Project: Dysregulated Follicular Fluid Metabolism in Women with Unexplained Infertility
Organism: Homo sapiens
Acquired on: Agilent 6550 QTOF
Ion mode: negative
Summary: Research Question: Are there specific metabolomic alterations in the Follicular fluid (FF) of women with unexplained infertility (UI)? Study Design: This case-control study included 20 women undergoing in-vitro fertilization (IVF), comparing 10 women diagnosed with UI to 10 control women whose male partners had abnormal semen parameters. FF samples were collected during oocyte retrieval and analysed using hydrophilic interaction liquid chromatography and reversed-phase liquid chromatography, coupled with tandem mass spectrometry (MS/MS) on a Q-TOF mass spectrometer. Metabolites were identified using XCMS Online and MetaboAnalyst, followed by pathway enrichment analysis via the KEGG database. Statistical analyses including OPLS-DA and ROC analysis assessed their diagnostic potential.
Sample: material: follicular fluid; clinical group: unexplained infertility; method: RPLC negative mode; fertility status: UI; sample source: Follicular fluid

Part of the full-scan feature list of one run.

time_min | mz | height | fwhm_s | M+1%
7.62 | 470.2156 | 1.9e3 | 33 | -
7.62 | 291.1898 | 1.6e3 | 30 | -
7.62 | 359.2164 | 1.4e3 | 25 | -
7.62 | 275.1621 | 1.3e3 | 30 | -
7.68 | 400.9924 | 4.9e3 | 128 | -
7.68 | 368.9887 | 4.7e3 | 156 | -
7.68 | 406.9890 | 4.6e3 | 118 | -
7.68 | 432.9926 | 4.4e3 | 137 | -
7.68 | 360.9884 | 4.4e3 | 113 | -
7.68 | 453.1421 | 3.8e3 | 48 | -
7.68 | 422.9952 | 3.8e3 | 203 | -
7.68 | 204.9863 | 3.7e3 | 291 | -
7.68 | 388.9897 | 3.6e3 | 159 | -
7.68 | 382.9937 | 3.6e3 | 78 | -
7.68 | 352.9871 | 3.2e3 | 155 | -
7.68 | 346.9893 | 3.1e3 | 187 | -
7.68 | 338.9907 | 2.7e3 | 190 | -
7.68 | 332.9891 | 2.4e3 | 59 | -
7.68 | 130.9890 | 2.0e3 | 144 | -
7.68 | 491.2934 | 1.7e3 | 59 | -
7.68 | 256.9855 | 1.6e3 | 18 | -
7.68 | 515.0734 | 1.3e3 | 48 | -
7.72 | 472.9956 | 4.9e3 | 146 | -
7.72 | 315.2471 | 4.7e3 | 36 | -
7.72 | 507.0920 | 4.0e3 | 65 | -
7.72 | 414.9925 | 3.9e3 | 156 | -
7.72 | 364.9878 | 3.4e3 | 113 | -
7.72 | 298.9885 | 3.3e3 | 196 | -
7.72 | 302.9852 | 3.1e3 | 130 | -
7.72 | 469.2212 | 3.0e3 | 48 | -
7.72 | 461.2453 | 2.9e3 | 74 | -
7.72 | 272.9911 | 2.8e3 | 162 | -
7.72 | 277.1391 | 2.4e3 | 80 | -
7.72 | 194.9852 | 1.9e3 | 127 | -
7.80 | 467.2135 | 5.7e3 | 81 | -
7.80 | 445.2506 | 5.6e3 | 38 | 36
7.80 | 380.9872 | 5.4e3 | 117 | -
7.80 | 412.9903 | 4.7e3 | 115 | -
7.80 | 464.9950 | 4.3e3 | 144 | -
7.80 | 404.9925 | 3.9e3 | 174 | -
7.80 | 390.9901 | 3.7e3 | 143 | -
7.80 | 426.9899 | 3.7e3 | 127 | -
7.80 | 180.9856 | 3.3e3 | 182 | -
7.80 | 305.1726 | 3.3e3 | 40 | -
7.80 | 317.1736 | 3.1e3 | 29 | -
7.80 | 264.9867 | 3.1e3 | 233 | -
7.80 | 455.1508 | 2.7e3 | 37 | -
7.80 | 218.9854 | 2.5e3 | 115 | -
7.80 | 276.9876 | 2.2e3 | 163 | -
7.80 | 414.2679 | 2.1e3 | 35 | -
7.80 | 291.1555 | 2.0e3 | 36 | -
7.80 | 309.2010 | 2.0e3 | 81 | -
7.80 | 477.2388 | 1.8e3 | 49 | -
7.80 | 342.1756 | 1.8e3 | 40 | -
7.80 | 359.0461 | 1.7e3 | 27 | -
7.80 | 142.9892 | 1.6e3 | 132 | -
7.88 | 374.9868 | 5.1e3 | 128 | -
7.88 | 269.2066 | 5.0e3 | 76 | -
7.88 | 400.2495 | 4.8e3 | 42 | -
7.88 | 469.2889 | 4.5e3 | 18 | -
7.88 | 444.9918 | 4.4e3 | 113 | -
7.88 | 340.9861 | 4.3e3 | 135 | -
7.88 | 440.9934 | 4.2e3 | 177 | -
7.88 | 309.1034 | 4.1e3 | 40 | -
7.88 | 247.1680 | 4.0e3 | 32 | -
7.88 | 516.9978 | 3.9e3 | 147 | -
7.88 | 445.2852 | 3.7e3 | 38 | -
7.88 | 543.0791 | 3.4e3 | 65 | -
7.88 | 334.9886 | 3.4e3 | 118 | -
7.88 | 543.0095 | 3.4e3 | 54 | -
7.88 | 402.9875 | 3.3e3 | 92 | -
7.88 | 339.2478 | 1.6e3 | 24 | -
7.88 | 166.9895 | 1.6e3 | 148 | -
7.88 | 196.9818 | 1.5e3 | 29 | -
7.96 | 434.9907 | 4.5e3 | 126 | -
7.96 | 627.2496 | 3.9e3 | 29 | -
7.96 | 295.1319 | 3.3e3 | 49 | -
7.96 | 567.0657 | 2.4e3 | 79 | -
7.96 | 244.9846 | 2.4e3 | 47 | -
7.96 | 541.3232 | 2.3e3 | 44 | -
8.03 | 504.9991 | 5.9e3 | 98 | -
8.03 | 488.9941 | 4.6e3 | 131 | -
8.03 | 372.9899 | 4.3e3 | 160 | -
8.03 | 518.9999 | 4.1e3 | 122 | -
8.03 | 420.9931 | 4.0e3 | 136 | -
8.03 | 541.1826 | 3.3e3 | 34 | -
8.03 | 641.2650 | 3.1e3 | 37 | -
8.03 | 283.1313 | 3.1e3 | 41 | -
8.03 | 545.2243 | 2.9e3 | 22 | -
8.03 | 329.1810 | 2.9e3 | 22 | -
8.03 | 246.9936 | 2.6e3 | 147 | -
8.03 | 314.9853 | 2.6e3 | 82 | -
8.03 | 228.8802 | 2.4e3 | 149 | -
8.03 | 545.0665 | 2.1e3 | 30 | -
8.03 | 437.2831 | 2.0e3 | 22 | -
8.03 | 288.9949 | 1.8e3 | 29 | -
8.03 | 250.9929 | 1.7e3 | 63 | -
8.03 | 629.2495 | 1.6e3 | 23 | -
8.10 | 450.9918 | 5.2e3 | 105 | -
8.10 | 438.9922 | 4.9e3 | 103 | -
8.10 | 490.9933 | 4.9e3 | 105 | -
8.10 | 398.9888 | 4.9e3 | 105 | -
8.10 | 716.4422 | 4.8e3 | 22 | -
8.10 | 227.1969 | 4.5e3 | 34 | -
8.10 | 466.9925 | 4.5e3 | 130 | -
8.10 | 448.9934 | 4.2e3 | 183 | -
8.10 | 452.9919 | 4.1e3 | 159 | -
8.10 | 543.0011 | 4.1e3 | 86 | -
8.10 | 562.2194 | 4.0e3 | 22 | -
8.10 | 410.9911 | 3.9e3 | 138 | -
8.10 | 192.9861 | 3.7e3 | 183 | -
8.10 | 375.2100 | 3.6e3 | 52 | -
8.10 | 535.0590 | 2.8e3 | 31 | -
8.10 | 280.9871 | 2.5e3 | 34 | -
8.10 | 333.2003 | 2.5e3 | 32 | -
8.10 | 355.1889 | 2.2e3 | 20 | -
8.10 | 274.9897 | 1.9e3 | 77 | -
8.16 | 381.1816 | 6.0e3 | 29 | -
8.16 | 521.1081 | 5.1e3 | 46 | -
8.16 | 583.2736 | 4.8e3 | 31 | -
8.16 | 470.9932 | 4.7e3 | 117 | -
8.16 | 386.9874 | 4.6e3 | 126 | -
8.16 | 392.9872 | 4.4e3 | 127 | -
8.16 | 378.9840 | 4.1e3 | 51 | -
8.16 | 476.9966 | 4.0e3 | 129 | -
8.16 | 510.9985 | 3.9e3 | 153 | -
8.16 | 401.2223 | 3.9e3 | 64 | -
8.16 | 496.9990 | 3.8e3 | 142 | -
8.16 | 474.2540 | 3.8e3 | 31 | -
8.16 | 390.9854 | 3.6e3 | 55 | -
8.16 | 328.9823 | 3.1e3 | 57 | -
8.16 | 495.2378 | 2.8e3 | 35 | -
8.16 | 308.9901 | 2.8e3 | 160 | -
8.16 | 323.1009 | 2.8e3 | 20 | -
8.16 | 403.2377 | 2.7e3 | 39 | -
8.16 | 656.0890 | 2.7e3 | 46 | -
8.16 | 332.9848 | 2.3e3 | 34 | -
8.16 | 591.2720 | 1.9e3 | 24 | -
8.16 | 595.0795 | 1.9e3 | 54 | -
8.16 | 226.9902 | 1.9e3 | 65 | -
8.25 | 418.9899 | 6.3e3 | 101 | -
8.25 | 569.0060 | 5.8e3 | 105 | -
8.25 | 474.9936 | 4.4e3 | 153 | -
8.25 | 484.9952 | 4.4e3 | 146 | -
8.25 | 242.9833 | 4.2e3 | 296 | -
8.25 | 514.9998 | 4.2e3 | 125 | -
8.25 | 513.0001 | 4.2e3 | 160 | -
8.25 | 582.2770 | 4.2e3 | 25 | -
8.25 | 539.0017 | 3.5e3 | 70 | -
8.25 | 501.0756 | 3.5e3 | 27 | -
8.25 | 355.1056 | 3.2e3 | 18 | -
8.25 | 742.4572 | 3.1e3 | 16 | -
8.25 | 228.9867 | 2.9e3 | 247 | -
8.25 | 509.1097 | 2.7e3 | 24 | -
8.25 | 343.1864 | 2.6e3 | 16 | -
8.25 | 463.2472 | 2.6e3 | 64 | -
8.25 | 303.1605 | 2.5e3 | 19 | -
8.25 | 579.0846 | 2.5e3 | 46 | -
8.25 | 574.3139 | 2.4e3 | 23 | -
8.25 | 214.9907 | 2.1e3 | 116 | -
8.25 | 371.2176 | 2.1e3 | 61 | -
8.30 | 553.2801 | 6.3e3 | 20 | -
8.30 | 555.0017 | 5.7e3 | 78 | -
8.30 | 969.5789 | 5.3e3 | 13 | 56
8.30 | 253.2123 | 5.2e3 | 56 | -
8.30 | 533.0011 | 5.0e3 | 129 | -
8.30 | 549.0015 | 5.0e3 | 152 | -
8.30 | 416.9902 | 4.9e3 | 130 | -
8.30 | 468.9921 | 4.9e3 | 99 | -
8.30 | 456.9919 | 4.9e3 | 99 | -
8.30 | 522.9955 | 4.7e3 | 100 | -
8.30 | 529.0030 | 4.7e3 | 76 | -
8.30 | 597.0106 | 4.6e3 | 55 | -
8.30 | 436.9893 | 4.6e3 | 82 | -
8.30 | 486.9939 | 4.5e3 | 76 | -
8.30 | 454.9917 | 4.4e3 | 107 | -
8.30 | 424.9899 | 4.4e3 | 81 | -
8.30 | 508.9969 | 4.4e3 | 104 | -
8.30 | 583.0090 | 4.4e3 | 82 | -
8.30 | 535.0003 | 4.4e3 | 111 | -
8.30 | 520.9980 | 4.2e3 | 122 | -
8.30 | 573.0039 | 4.2e3 | 131 | -
8.30 | 333.1112 | 4.1e3 | 42 | -
8.30 | 458.9919 | 4.1e3 | 132 | -
8.30 | 526.9979 | 4.0e3 | 95 | -
8.30 | 595.0086 | 3.9e3 | 130 | -
8.30 | 478.9936 | 3.9e3 | 126 | -
8.30 | 428.9917 | 3.9e3 | 128 | -
8.30 | 492.9969 | 3.9e3 | 142 | -
8.30 | 571.0056 | 3.8e3 | 128 | -
8.30 | 967.5669 | 3.7e3 | 15 | -
8.30 | 524.9987 | 3.7e3 | 152 | -
8.30 | 575.0799 | 3.7e3 | 36 | -
8.30 | 446.9929 | 3.6e3 | 144 | -
8.30 | 411.2477 | 3.2e3 | 39 | -
8.30 | 596.2634 | 3.2e3 | 18 | -
8.30 | 302.9856 | 2.8e3 | 46 | -
8.30 | 236.9894 | 2.4e3 | 162 | -
8.30 | 272.9939 | 2.2e3 | 28 | -
8.30 | 511.2578 | 2.2e3 | 33 | -
